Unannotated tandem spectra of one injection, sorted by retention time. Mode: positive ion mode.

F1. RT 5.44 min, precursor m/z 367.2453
m/z (Th),rel_int
135.1165,11
177.0574,14
186.0055,10
229.0722,8
236.0966,8
242.1309,9
283.6965,8
331.1091,9
334.3154,16
339.0419,8
351.3333,9
365.2269,15
365.3168,19
367.2465,100

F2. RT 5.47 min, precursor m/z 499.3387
m/z (Th),rel_int
106.0727,6
133.0982,5
135.0836,7
144.0801,5
149.0968,10
177.1346,6
333.2439,6
334.2397,6
348.1960,6
442.2296,6
455.9844,6
497.2830,7
497.3250,12
499.3378,100

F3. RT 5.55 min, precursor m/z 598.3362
m/z (Th),rel_int
146.0595,20
162.0561,100
163.0579,17
180.1015,7
188.0710,8
190.0493,54
191.0508,10
199.1486,9
205.0972,8
208.0607,69
338.2540,7
355.2632,11
356.2129,5
541.3436,8

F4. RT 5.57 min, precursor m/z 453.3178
m/z (Th),rel_int
93.0702,10
109.0997,10
120.0905,12
149.0962,16
151.1183,11
159.1178,10
161.1299,11
185.1324,11
200.1547,9
201.1655,10
203.1414,11
335.1883,13
437.2577,12
453.3176,100

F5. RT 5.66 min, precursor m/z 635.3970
m/z (Th),rel_int
135.0818,1
203.1895,1
325.2363,1
333.2032,1
335.2181,2
337.2358,3
353.2064,1
371.2391,1
385.2200,1
563.3762,33
564.3795,9
565.3809,3
566.3825,1
635.3975,100

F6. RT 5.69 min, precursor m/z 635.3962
m/z (Th),rel_int
131.0730,2
149.1292,1
177.0520,2
247.1634,1
278.1719,1
355.2573,1
413.2628,2
443.2585,1
505.3245,2
563.3781,32
564.3776,12
564.5055,2
565.3784,3
635.3966,100

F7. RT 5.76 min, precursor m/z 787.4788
m/z (Th),rel_int
315.2288,100
316.2325,39
333.2394,57
334.2429,22
335.2411,7
355.2553,7
357.2794,9
373.2726,8
374.2780,9
395.1994,7
397.2157,14
411.2514,16
413.2659,31
414.2670,15

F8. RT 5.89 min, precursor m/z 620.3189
m/z (Th),rel_int
230.0423,100
231.0447,13
393.9697,13
413.2661,25
413.9747,10
414.2681,9
415.9710,7
455.9875,11
475.9923,12
477.9884,21
540.0052,47
541.0110,6
558.0149,13
620.3181,63

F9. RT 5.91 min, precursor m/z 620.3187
m/z (Th),rel_int
230.0424,100
231.0466,12
289.9427,12
331.9510,15
393.9692,20
413.2653,21
413.9756,15
415.9732,18
455.9879,20
475.9935,29
477.9871,36
540.0063,94
558.0152,28
620.3171,59

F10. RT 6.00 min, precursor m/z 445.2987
m/z (Th),rel_int
109.1013,21
121.0969,16
135.0831,13
135.1165,13
161.1325,21
171.1227,15
174.0930,15
174.1276,29
187.1097,14
191.1076,27
199.1456,13
283.0551,14
317.1976,13
445.2997,100

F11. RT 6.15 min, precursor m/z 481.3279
m/z (Th),rel_int
109.0987,7
151.0745,8
306.2792,25
307.2818,18
316.2281,8
341.2077,9
342.2069,11
357.2693,8
397.2735,13
398.2787,7
413.2389,7
437.2547,7
479.3829,7
481.3327,100

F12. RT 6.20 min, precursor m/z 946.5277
m/z (Th),rel_int
229.1554,41
263.1385,81
287.1755,60
315.1701,100
384.2276,39
412.2213,55
428.2538,43
462.2358,65
525.3053,36
541.3383,61
569.3322,54
577.3017,63
716.4008,58
831.4598,45

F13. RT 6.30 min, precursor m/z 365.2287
m/z (Th),rel_int
81.0696,14
85.1049,12
93.0683,11
95.0859,11
115.0872,12
147.1129,10
171.1152,14
202.0164,10
205.1154,14
226.1031,11
257.1909,10
264.0165,13
282.0338,17
365.2299,100

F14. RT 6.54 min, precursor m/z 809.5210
m/z (Th),rel_int
131.0686,2
162.0523,3
351.2470,3
353.2011,2
365.1972,2
401.1850,4
427.2842,2
428.2766,2
483.3095,3
487.1987,2
497.2572,2
737.4988,9
738.5081,3
809.5217,100

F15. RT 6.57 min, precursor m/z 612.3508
m/z (Th),rel_int
162.0555,100
163.0592,12
190.0504,58
191.0535,13
208.0602,73
209.0630,15
301.2126,19
315.1940,33
317.2099,11
319.2237,99
320.2251,17
369.2784,32
370.2833,10
427.2808,11

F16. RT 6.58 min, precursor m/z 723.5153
m/z (Th),rel_int
301.2135,10
302.2131,2
315.1865,3
317.2090,3
319.2237,40
320.2276,8
425.2652,4
427.2810,100
428.2845,28
429.2924,11
430.2971,3
721.4340,2

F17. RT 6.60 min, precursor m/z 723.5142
m/z (Th),rel_int
81.0713,3
301.2144,12
302.2191,3
319.2239,41
319.2668,3
320.2226,7
367.1728,3
425.2672,7
427.2817,100
428.2843,27
429.2933,19
635.4084,5
720.4257,6
721.4359,4

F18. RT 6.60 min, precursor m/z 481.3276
m/z (Th),rel_int
98.0624,7
98.9879,7
134.1038,12
147.0766,7
158.0359,7
180.0777,8
206.1130,7
224.1152,7
241.1110,8
308.3018,16
397.2598,9
465.3547,8
479.3478,7
481.3285,100

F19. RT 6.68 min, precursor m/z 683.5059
m/z (Th),rel_int
291.2361,1
322.9554,1
349.2294,1
350.7521,1
355.2639,1
387.1849,2
417.3270,1
427.2855,4
428.2845,1
433.2950,2
482.7924,2
680.4316,1
681.4855,3
683.5051,100

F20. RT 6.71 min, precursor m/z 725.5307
m/z (Th),rel_int
317.2079,9
321.2390,5
425.2653,21
426.2663,5
427.2812,100
428.2839,36
429.2883,7
445.2925,5

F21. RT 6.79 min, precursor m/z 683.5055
m/z (Th),rel_int
119.0925,3
138.0648,2
243.1279,3
294.2055,2
335.1709,3
355.2176,3
365.2262,3
383.2125,3
391.1428,2
427.2828,4
428.2880,2
479.7224,2
681.4669,4
683.5057,100

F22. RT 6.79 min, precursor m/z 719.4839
m/z (Th),rel_int
278.2207,4
317.2083,70
318.2124,14
355.2632,3
373.2745,6
405.2999,4
419.2122,3
421.2311,8
422.2354,3
425.2655,83
426.2702,22
427.2816,100
428.2847,17
635.4050,3

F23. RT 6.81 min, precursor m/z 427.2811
m/z (Th),rel_int
91.0555,9
120.0795,5
123.1157,7
135.0779,8
147.1145,5
149.0924,5
151.0714,5
159.1188,6
161.1347,6
174.1315,6
202.1226,5
263.2033,5
425.2639,28
427.2836,100

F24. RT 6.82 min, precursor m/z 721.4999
m/z (Th),rel_int
95.0852,2
317.2082,90
318.2120,13
319.1301,3
319.2151,4
321.2365,2
421.2322,5
422.2349,2
425.2652,31
426.2676,11
427.2816,100
428.2845,24
429.2915,4
719.4376,2

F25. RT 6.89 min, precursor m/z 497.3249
m/z (Th),rel_int
122.1030,6
124.0394,5
213.0458,6
227.0886,5
239.1303,5
263.1097,5
265.1581,6
317.2105,5
449.2637,6
463.2072,5
479.3065,6
495.2991,7
495.3395,6
497.3231,100

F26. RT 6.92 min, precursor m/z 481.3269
m/z (Th),rel_int
93.9815,9
99.0414,9
109.0644,9
121.1005,13
146.1740,8
159.0773,9
169.0735,8
189.1694,9
267.1268,8
274.9190,8
293.1324,8
308.2918,10
387.1468,8
481.3279,100

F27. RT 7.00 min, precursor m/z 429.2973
m/z (Th),rel_int
105.0717,4
147.1208,5
149.0960,6
149.1306,5
151.0773,4
161.1324,4
173.1361,5
175.1131,5
189.1665,7
201.1613,4
215.1808,5
393.3515,4
427.2859,4
429.2967,100

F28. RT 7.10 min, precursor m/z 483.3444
m/z (Th),rel_int
93.0682,4
95.0862,4
107.0926,4
109.1014,4
123.0464,6
149.0998,6
153.0968,4
187.0453,5
215.1809,5
327.1489,5
459.8169,4
464.2889,5
481.3309,10
483.3438,100

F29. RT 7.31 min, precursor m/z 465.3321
m/z (Th),rel_int
149.0947,25
149.1387,19
174.0887,13
214.1178,13
240.1304,14
243.2115,14
294.3197,15
317.2445,14
319.2518,15
324.1283,13
381.2755,17
432.3149,18
463.3155,26
465.3309,100

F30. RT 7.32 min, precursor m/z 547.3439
m/z (Th),rel_int
133.0836,18
135.0748,15
190.1713,16
201.0810,17
228.0562,16
236.0812,17
247.0898,23
273.1089,17
380.7350,20
380.8669,17
443.3504,16
511.8272,16
545.3386,17
547.3457,100

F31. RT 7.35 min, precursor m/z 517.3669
m/z (Th),rel_int
91.0540,13
150.1325,7
164.0729,8
173.1385,8
191.1091,8
193.0829,7
196.0945,8
227.1265,8
249.1503,8
260.1386,8
404.1649,8
447.2496,16
515.3377,11
517.3683,100

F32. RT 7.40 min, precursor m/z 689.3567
m/z (Th),rel_int
117.0870,2
166.0883,2
319.2233,4
321.2401,100
322.2422,19
323.2485,3
369.1241,3
391.1065,73
392.1090,17
393.1106,3
409.1103,2
686.4344,7
686.9355,5
687.4267,3

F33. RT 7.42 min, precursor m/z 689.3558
m/z (Th),rel_int
280.2348,4
319.2248,6
321.2390,100
322.2421,24
323.2465,5
329.2018,4
391.1061,86
392.1096,31
410.1275,4
573.3538,4
629.4084,4
686.4270,13
686.9347,10
687.4257,8

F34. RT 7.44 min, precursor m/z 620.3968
m/z (Th),rel_int
269.9360,15
289.9422,15
321.2394,36
331.9529,12
393.9701,18
413.9799,13
415.9765,23
455.9875,21
475.9957,22
477.9893,42
540.0055,100
541.0129,15
558.0165,38
620.3899,44

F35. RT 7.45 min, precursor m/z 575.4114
m/z (Th),rel_int
89.0655,6
117.0555,6
117.0888,8
131.0709,7
144.0808,5
233.1810,6
253.0029,5
301.1418,7
312.1512,6
540.3577,5
540.8558,6
573.3761,9
573.7823,6
575.4112,100

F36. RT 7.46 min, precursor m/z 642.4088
m/z (Th),rel_int
89.0599,8
99.0869,9
108.0845,8
121.0991,12
133.0876,11
175.1336,10
214.1412,12
321.2438,9
346.2731,14
423.2735,8
606.3976,10
613.4111,8
640.4113,8
642.4037,100

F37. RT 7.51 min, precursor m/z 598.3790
m/z (Th),rel_int
83.0868,7
115.0787,7
121.1013,7
143.0851,9
186.1167,7
214.0435,8
258.9954,8
301.1420,15
302.1436,15
322.2436,8
560.3571,8
583.5187,7
595.3929,7
598.3757,100

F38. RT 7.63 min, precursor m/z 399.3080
m/z (Th),rel_int
87.8763,6
91.0521,7
109.0997,6
115.9612,10
133.0997,9
139.8482,6
147.1193,7
175.1066,6
191.0607,6
243.2086,7
263.2679,6
333.9475,6
347.1946,6
399.3070,100

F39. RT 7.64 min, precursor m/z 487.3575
m/z (Th),rel_int
80.9443,9
87.0545,12
119.0828,9
145.0944,9
149.0919,9
166.0755,9
183.1131,9
188.0554,11
256.2162,9
259.1681,9
264.1459,9
274.2733,9
311.1265,10
487.3581,100

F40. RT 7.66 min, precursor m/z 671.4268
m/z (Th),rel_int
115.0787,3
133.0860,4
196.1340,7
214.1464,4
317.2117,3
333.1498,5
348.2865,100
349.2337,6
349.2911,19
441.3020,3
623.3548,3
642.4296,4
642.9285,7
671.4241,48

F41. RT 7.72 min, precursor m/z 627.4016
m/z (Th),rel_int
108.0875,10
117.0904,7
118.0949,5
175.1365,7
269.6997,5
313.1951,7
331.2268,5
562.3680,6
591.3929,7
593.3386,6
598.3985,14
598.8948,7
624.0406,6
627.3992,100

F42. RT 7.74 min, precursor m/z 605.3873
m/z (Th),rel_int
108.0865,4
115.0765,5
147.0661,4
165.0908,9
214.0477,6
331.2173,7
375.1936,4
491.2714,4
549.3302,5
573.0060,4
576.3901,5
603.3406,4
603.4100,5
605.3840,100

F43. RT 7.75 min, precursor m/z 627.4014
m/z (Th),rel_int
104.0451,9
105.0717,10
115.0445,9
117.0903,10
131.0731,10
149.9523,11
321.2478,14
331.2208,17
349.1938,12
598.3989,10
598.9063,10
624.0340,26
624.3794,10
627.4008,100

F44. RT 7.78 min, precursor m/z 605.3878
m/z (Th),rel_int
108.0804,9
125.0933,10
153.0993,9
214.0475,18
215.0538,10
323.2449,12
435.2505,9
491.2787,10
569.3681,10
576.9102,10
602.0652,12
602.3398,13
603.4160,14
605.3860,100

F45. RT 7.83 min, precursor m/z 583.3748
m/z (Th),rel_int
79.0648,10
81.0588,9
90.9762,8
97.0678,7
117.0554,7
175.1341,13
197.9360,7
311.6735,9
327.2243,7
447.2937,7
448.2654,8
554.3698,7
554.8683,15
583.3727,100

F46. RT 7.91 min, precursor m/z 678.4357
m/z (Th),rel_int
117.0899,4
133.0849,3
233.1767,3
305.2468,11
348.2903,7
349.2343,4
350.2422,4
351.2491,100
352.2537,22
353.2555,3
389.2625,4
405.2136,3
650.4382,3
678.4329,100

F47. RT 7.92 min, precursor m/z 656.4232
m/z (Th),rel_int
103.0399,4
108.0887,6
117.0911,11
118.0924,5
175.1316,8
351.2527,9
361.1799,6
535.3026,4
593.3533,6
605.3923,4
627.0507,3
627.4177,9
627.9161,6
656.4212,100

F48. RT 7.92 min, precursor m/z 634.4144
m/z (Th),rel_int
99.0790,5
103.0377,5
117.0910,5
157.1232,4
175.1328,4
301.1377,5
305.2468,4
317.1564,4
415.2305,4
563.3683,4
605.4062,4
605.9003,5
607.3624,4
634.4087,100

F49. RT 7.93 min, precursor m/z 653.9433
m/z (Th),rel_int
95.0852,47
291.2127,50
303.1381,53
321.2701,64
327.2328,47
351.2538,94
373.2277,48
445.2841,50
477.2701,77
627.4088,100
627.9247,66
650.4322,80
651.3994,51
651.4406,81

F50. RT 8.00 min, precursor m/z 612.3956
m/z (Th),rel_int
100.0888,7
108.0839,7
175.1185,6
178.0482,6
301.1377,10
313.1939,7
389.2128,9
405.2369,6
447.2944,9
583.3972,10
583.8928,7
584.9077,7
608.7425,6
612.3939,100

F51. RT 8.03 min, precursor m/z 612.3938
m/z (Th),rel_int
87.0156,7
99.0453,6
155.1082,8
229.1294,6
301.1442,6
302.1870,5
303.1692,6
313.1987,9
447.2863,6
552.0260,5
583.3859,12
583.8911,8
584.4005,7
612.3945,100

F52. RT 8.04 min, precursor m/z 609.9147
m/z (Th),rel_int
87.0452,49
124.0816,43
133.0883,53
175.1343,63
268.1286,43
319.2027,43
327.2308,53
331.1679,53
331.2056,42
389.2136,85
447.2541,45
448.2564,51
483.2953,43
583.3885,100

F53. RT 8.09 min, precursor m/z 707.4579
m/z (Th),rel_int
108.0835,7
115.0779,5
117.0910,13
175.1332,10
233.1764,9
289.1251,5
304.8987,5
327.2245,5
389.2476,5
463.2575,4
678.4536,8
678.9523,6
704.4363,8
707.4532,100

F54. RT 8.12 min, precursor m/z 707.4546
m/z (Th),rel_int
115.0744,5
175.1344,4
177.1161,6
186.1209,4
319.9367,5
325.2461,4
389.2502,6
406.2098,4
447.2962,4
563.3658,4
678.9646,5
679.4530,4
705.1371,5
707.4526,100

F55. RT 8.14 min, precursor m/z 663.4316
m/z (Th),rel_int
115.0766,3
117.0916,7
157.1227,3
175.1339,4
226.0314,3
233.1731,3
351.2470,4
371.2536,3
389.2525,3
607.3613,3
634.4260,6
635.4302,4
661.4561,4
663.4280,100

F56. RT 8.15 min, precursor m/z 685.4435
m/z (Th),rel_int
99.0790,6
108.0919,4
117.0909,8
131.0731,6
175.1359,4
177.1098,5
205.1044,4
389.2586,4
447.2950,4
651.3904,5
656.4304,5
656.9380,5
683.4355,6
685.4399,100

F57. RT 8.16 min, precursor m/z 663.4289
m/z (Th),rel_int
117.0926,5
157.1253,4
175.1357,5
234.1741,3
249.1411,3
317.1617,4
331.2104,3
375.1989,4
389.2456,3
433.2395,3
634.4212,6
634.9236,3
635.4286,3
663.4293,100

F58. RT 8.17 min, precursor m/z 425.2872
m/z (Th),rel_int
81.0714,16
95.0853,13
120.0783,24
133.0654,14
161.1300,15
169.0244,13
225.1715,12
269.1484,13
303.0930,12
307.2151,12
324.3219,13
365.1068,27
399.3676,14
425.2864,100

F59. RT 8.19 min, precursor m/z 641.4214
m/z (Th),rel_int
115.0766,12
157.1159,8
171.1166,12
233.1752,8
291.2518,8
313.2023,13
389.2149,12
447.2451,9
463.0499,8
604.4044,9
612.4130,10
612.9024,10
639.4098,8
641.4160,100

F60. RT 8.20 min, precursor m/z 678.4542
m/z (Th),rel_int
97.9995,8
131.0686,10
173.1039,9
180.1179,8
214.1325,9
233.1430,8
295.1851,8
351.2475,17
373.2279,10
441.9746,10
545.3533,9
641.9036,11
642.9232,9
678.4469,100

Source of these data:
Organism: Mus musculus
Mass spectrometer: maXis
Run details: material: feces; treatment: drinking water only (control); treatment stage: Post-treatment; time: day after treatment: d12; method: C18 reverse phase, positive ESI LC-MS/MS
Accession: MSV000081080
